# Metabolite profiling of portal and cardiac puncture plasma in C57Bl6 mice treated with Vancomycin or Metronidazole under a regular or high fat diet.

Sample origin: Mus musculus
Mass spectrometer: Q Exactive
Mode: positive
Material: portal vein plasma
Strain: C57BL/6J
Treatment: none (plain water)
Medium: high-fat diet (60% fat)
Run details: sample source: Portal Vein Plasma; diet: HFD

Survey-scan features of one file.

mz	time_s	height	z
205.106	116	6.4e5	-
559.170	116	6.3e5	-
784.658	116	6.0e5	1
782.643	116	5.2e5	-
438.376	116	5.0e5	-
261.131	116	4.9e5	-
174.083	116	4.2e5	-
256.189	116	4.1e5	-
216.158	116	3.8e5	-
452.392	116	3.8e5	-
468.387	116	3.0e5	-
783.584	116	3.0e5	-
183.137	116	2.8e5	-
756.627	116	2.7e5	-
640.090	116	2.5e5	-
734.571	116	1.8e5	-
214.179	116	2.6e6	1
76.272	116	2.2e6	-
181.025	116	2.1e6	-
370.059	116	1.1e6	-
410.324	116	8.3e5	-
167.106	116	7.9e5	-
76.384	116	7.3e5	-
357.276	116	7.3e5	-
361.137	116	7.0e5	-
391.281	116	6.6e5	-
344.094	116	6.5e5	-
738.528	116	5.7e5	-
193.158	116	4.5e5	-
424.360	116	4.5e5	-
249.132	116	4.3e5	-
482.402	116	4.2e5	-
89.059	116	3.6e5	-
212.163	116	3.5e5	-
175.147	116	3.4e5	-
716.560	116	2.8e5	-
279.091	116	2.8e5	-
241.178	116	2.0e5	-
668.453	116	1.6e6	1
426.318	116	1.4e6	1
76.271	116	1.2e6	-
288.215	116	7.6e5	-
373.271	116	5.7e5	-
150.090	116	4.7e5	-
107.070	116	4.5e5	-
76.383	116	3.5e5	-
198.148	116	3.3e5	-
115.075	116	3.2e5	-
223.987	116	3.2e5	-
511.346	116	3.0e5	-
316.246	116	3.0e5	-
182.117	116	2.8e5	-
302.119	116	2.6e5	-
182.080	116	2.4e5	-
143.106	116	2.3e5	-
169.121	116	2.3e5	-
355.260	116	2.3e5	-
171.614	116	2.2e5	-
172.169	116	2.2e5	-
358.109	116	2.1e5	-
132.101	116	2.0e5	-
266.158	116	1.9e5	-
154.085	116	1.9e5	-
246.058	117	2.2e6	-
71.085	117	1.2e6	-
232.042	117	6.9e5	-
347.219	117	6.6e5	1
274.199	117	5.2e5	-
141.000	117	5.0e5	-
172.132	117	4.3e5	-
167.046	117	4.1e5	-
287.194	117	4.0e5	-
342.064	117	3.3e5	-
101.059	117	3.2e5	-
258.058	117	3.2e5	-
180.158	117	2.8e5	-
242.173	117	2.8e5	-
230.047	117	2.7e5	-
187.132	117	2.5e5	-
200.164	117	2.2e5	-
131.106	117	2.1e5	-
127.111	117	2.1e5	-
300.287	117	1.9e5	-
170.117	117	1.9e5	-
212.091	117	1.9e5	-
269.184	117	4.5e5	-
190.143	117	4.3e5	-
417.182	117	3.2e5	-
646.144	117	2.9e5	-
278.158	117	2.6e5	-
216.195	117	2.3e5	-
560.173	117	2.3e5	-
244.225	117	2.3e5	-
287.084	117	2.2e5	-
184.132	117	2.1e5	-
304.298	117	4.3e5	-
131.533	117	3.9e5	-
224.184	117	2.5e5	-
111.080	117	1.8e5	-
207.158	117	1.4e6	1
